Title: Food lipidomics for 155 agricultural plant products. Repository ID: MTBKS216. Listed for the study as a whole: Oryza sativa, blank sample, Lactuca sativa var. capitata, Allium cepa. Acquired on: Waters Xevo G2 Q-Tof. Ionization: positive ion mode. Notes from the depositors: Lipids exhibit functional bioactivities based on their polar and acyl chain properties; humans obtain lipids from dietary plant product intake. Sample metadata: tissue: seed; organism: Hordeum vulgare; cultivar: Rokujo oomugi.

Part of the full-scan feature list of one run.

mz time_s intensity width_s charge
279.096 754 6.1e2 1 -
114.093 754 6.6e2 1 -
420.322 755 1.7e3 3 -
151.097 755 8.0e2 2 -
444.402 756 9.5e2 3 -
193.143 756 8.2e2 2 -
413.264 756 8.0e2 5 -
119.092 756 6.4e2 1 -
195.124 757 7.6e2 8 -
449.344 757 8.1e2 3 -
183.106 757 8.0e2 3 -
185.076 757 7.8e2 2 -
167.108 757 5.7e2 5 -
173.116 757 8.6e2 2 -
130.155 757 8.0e2 1 -
227.124 758 8.3e2 2 -
193.142 758 1.1e3 1 -
420.306 758 6.7e2 2 -
428.382 758 6.2e2 4 -
420.324 758 1.2e3 5 -
151.098 758 9.6e2 7 -
427.390 758 7.2e2 2 -
195.110 758 6.2e2 2 -
279.159 759 1.9e3 8 -
223.134 759 8.7e2 3 -
139.044 759 7.6e2 2 -
239.131 759 7.6e2 1 -
441.290 759 6.6e2 1 -
251.189 759 1.6e3 3 -
167.033 759 9.1e2 2 -
267.125 759 6.5e2 2 -
427.378 759 1.3e3 4 -
190.958 760 1.8e3 14 -
135.103 760 6.9e2 2 -
123.930 760 6.0e2 2 -
171.149 760 1.2e3 4 -
478.350 760 6.1e2 1 -
227.128 760 1.1e3 3 1
517.286 760 6.0e2 1 -
199.133 760 5.9e2 2 -
